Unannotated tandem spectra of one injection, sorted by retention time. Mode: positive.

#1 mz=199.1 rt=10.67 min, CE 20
VS (over 50%): [85.0, 145.1]

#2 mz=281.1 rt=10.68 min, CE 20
VS (over 50%): [262.1]
S (15 to 50%): [216.1, 72.1, 244.1, 118.1]
M (4 to 15%): [198.1, 84.1, 263.1, 130.1, 161.1, 127.0, 114.1, 102.1, 97.0, 217.1, 85.0, 87.0, 234.1, 245.1, 133.1, 106.1, 112.0]

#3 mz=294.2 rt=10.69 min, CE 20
VS (over 50%): [276.2]
S (15 to 50%): [230.1, 258.1, 86.1, 88.0]
M (4 to 15%): [132.1, 277.2, 97.0, 248.2, 148.1, 212.1, 128.1, 161.1, 127.0, 294.2, 98.1, 112.0, 85.0]

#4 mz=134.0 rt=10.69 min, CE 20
VS (over 50%): [74.0]
S (15 to 50%): [87.1]
M (4 to 15%): [88.0, 70.0]

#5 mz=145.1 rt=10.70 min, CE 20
VS (over 50%): [84.0]
S (15 to 50%): [130.1]
M (4 to 15%): [102.1]
W (up to 4%): [85.0, 85.1]

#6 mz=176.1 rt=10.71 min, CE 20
VS (over 50%): [70.1]
S (15 to 50%): [113.1, 159.1, 88.0]
M (4 to 15%): [115.1, 74.0, 134.0, 118.1, 114.1, 71.1]

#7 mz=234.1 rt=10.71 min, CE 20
VS (over 50%): [128.0]

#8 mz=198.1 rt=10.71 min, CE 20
VS (over 50%): [85.0]

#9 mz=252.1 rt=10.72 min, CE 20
VS (over 50%): [234.1, 216.1]
S (15 to 50%): [90.1, 188.1, 102.1]

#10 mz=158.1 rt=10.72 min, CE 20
VS (over 50%): [70.1, 113.1]

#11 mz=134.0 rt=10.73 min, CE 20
VS (over 50%): [74.0]
S (15 to 50%): [88.0]
M (4 to 15%): [70.0, 87.1, 116.0]

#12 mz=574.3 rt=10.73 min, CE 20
VS (over 50%): [574.3]

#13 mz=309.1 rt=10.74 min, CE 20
VS (over 50%): [130.1, 273.1, 97.0, 291.1]
S (15 to 50%): [208.1, 225.1, 292.1, 309.1, 84.0, 114.1, 147.1, 142.1, 238.1, 81.0]
M (4 to 15%): [192.1, 85.0, 274.1, 148.1]

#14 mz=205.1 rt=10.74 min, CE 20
VS (over 50%): [84.0, 130.1]
S (15 to 50%): [85.0, 142.1, 76.0, 188.1]

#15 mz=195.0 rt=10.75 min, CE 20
VS (over 50%): [105.0]

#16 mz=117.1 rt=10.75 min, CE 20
VS (over 50%): [70.1]

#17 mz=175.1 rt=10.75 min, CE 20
VS (over 50%): [70.1]
S (15 to 50%): [159.1, 113.1, 118.1, 88.0]
M (4 to 15%): [114.1]

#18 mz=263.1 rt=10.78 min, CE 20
VS (over 50%): [203.1]
S (15 to 50%): [101.0]

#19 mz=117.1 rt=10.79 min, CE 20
VS (over 50%): [70.1, 72.1]

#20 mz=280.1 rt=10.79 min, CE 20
VS (over 50%): [262.1]
S (15 to 50%): [216.1, 72.1, 244.1, 84.1, 118.1]
M (4 to 15%): [198.1, 263.1, 161.1, 114.1, 130.1, 234.1, 87.0, 143.1, 85.0, 260.1]

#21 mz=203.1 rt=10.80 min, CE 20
VS (over 50%): [84.0, 130.1, 85.0]

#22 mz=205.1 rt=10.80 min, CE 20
VS (over 50%): [84.0, 85.0, 130.1]

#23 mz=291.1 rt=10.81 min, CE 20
VS (over 50%): [276.2]
S (15 to 50%): [230.1, 258.1]

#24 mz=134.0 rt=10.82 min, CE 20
VS (over 50%): [74.0]
S (15 to 50%): [88.0]
M (4 to 15%): [70.0]

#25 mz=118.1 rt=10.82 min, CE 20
VS (over 50%): [118.1]

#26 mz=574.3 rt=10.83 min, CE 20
VS (over 50%): [574.3]

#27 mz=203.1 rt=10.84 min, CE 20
VS (over 50%): [119.0, 101.0, 85.0, 84.0]

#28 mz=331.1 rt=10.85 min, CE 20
VS (over 50%): [331.1]

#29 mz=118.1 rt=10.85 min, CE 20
VS (over 50%): [118.1]

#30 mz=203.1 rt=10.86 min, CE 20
VS (over 50%): [119.0]

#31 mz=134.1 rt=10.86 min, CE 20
VS (over 50%): [74.0]
S (15 to 50%): [88.0, 70.0]

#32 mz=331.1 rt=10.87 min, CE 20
VS (over 50%): [331.1]

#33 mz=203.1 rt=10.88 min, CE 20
VS (over 50%): [85.0, 101.0, 84.0]

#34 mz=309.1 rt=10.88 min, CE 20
VS (over 50%): [273.1, 130.1, 291.1, 97.0]
S (15 to 50%): [309.1, 225.1, 208.1, 81.0, 84.0]
M (4 to 15%): [147.1, 238.1, 274.1, 256.1]

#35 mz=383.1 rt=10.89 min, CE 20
VS (over 50%): [203.1]
M (4 to 15%): [204.1]

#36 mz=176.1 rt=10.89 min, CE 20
VS (over 50%): [118.1]

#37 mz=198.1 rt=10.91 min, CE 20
VS (over 50%): [141.0]

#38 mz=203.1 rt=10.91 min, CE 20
VS (over 50%): [101.0, 119.0, 85.0]

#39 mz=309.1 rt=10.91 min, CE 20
VS (over 50%): [273.1, 130.1, 291.1, 97.0]
S (15 to 50%): [225.1, 208.1, 309.1, 84.0, 142.1, 274.1]
M (4 to 15%): [147.1, 162.1, 238.1, 101.1, 192.1]

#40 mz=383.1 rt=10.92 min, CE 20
VS (over 50%): [203.1]
W (up to 4%): [204.1]

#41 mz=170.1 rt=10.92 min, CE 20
VS (over 50%): [124.1]
S (15 to 50%): [170.1, 83.1, 96.1]
M (4 to 15%): [109.1]

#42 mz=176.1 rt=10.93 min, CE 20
VS (over 50%): [118.1]

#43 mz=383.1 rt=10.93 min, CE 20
VS (over 50%): [203.1]
M (4 to 15%): [204.1]

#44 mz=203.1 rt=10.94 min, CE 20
VS (over 50%): [101.0, 119.0, 137.0, 85.0]

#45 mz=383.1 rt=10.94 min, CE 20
VS (over 50%): [203.1]
M (4 to 15%): [204.1]

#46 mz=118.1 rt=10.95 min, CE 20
VS (over 50%): [118.1]

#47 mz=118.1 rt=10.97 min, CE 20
VS (over 50%): [118.1]

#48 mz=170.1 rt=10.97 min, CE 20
VS (over 50%): [124.1]
S (15 to 50%): [83.1, 170.1]
M (4 to 15%): [96.1, 109.1]

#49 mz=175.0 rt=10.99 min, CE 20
VS (over 50%): [118.1]

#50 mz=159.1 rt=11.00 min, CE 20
VS (over 50%): [99.0]

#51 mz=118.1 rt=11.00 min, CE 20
VS (over 50%): [118.1]

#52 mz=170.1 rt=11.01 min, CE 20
VS (over 50%): [124.1]
S (15 to 50%): [83.1, 170.1]
M (4 to 15%): [109.1, 96.1, 125.1]

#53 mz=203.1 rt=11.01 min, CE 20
VS (over 50%): [101.0, 119.0]
S (15 to 50%): [137.0]

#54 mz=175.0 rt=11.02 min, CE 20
VS (over 50%): [118.1]

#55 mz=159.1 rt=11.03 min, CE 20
VS (over 50%): [99.0]

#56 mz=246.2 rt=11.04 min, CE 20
VS (over 50%): [246.2]
S (15 to 50%): [88.1]

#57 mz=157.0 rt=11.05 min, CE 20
VS (over 50%): [99.0]
S (15 to 50%): [117.0]

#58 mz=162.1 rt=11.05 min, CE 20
VS (over 50%): [162.1]

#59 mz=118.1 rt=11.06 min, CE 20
VS (over 50%): [118.1]

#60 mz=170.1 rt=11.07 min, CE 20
VS (over 50%): [124.1]
S (15 to 50%): [170.1]
M (4 to 15%): [109.1, 96.1, 83.1, 125.1]

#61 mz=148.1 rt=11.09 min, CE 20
VS (over 50%): [84.0]
S (15 to 50%): [130.1]

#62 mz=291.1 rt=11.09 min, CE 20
VS (over 50%): [276.1]

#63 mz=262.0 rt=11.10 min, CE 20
VS (over 50%): [99.0]
S (15 to 50%): [101.0, 136.1, 117.0, 159.1]

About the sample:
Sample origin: Homo sapiens
Mass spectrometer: Bruker Impact II QqTOF
This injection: material: serum; method: HILIC; SeQuant ZIC-pHILIC Column; Bruker Impact II QqTOF; clinical group: compensated NAFLD-related cirrhosis; chromatography: HILIC; SeQuant ZIC-pHILIC Column
Study: Cirrhosis-related metabolomics study
Repository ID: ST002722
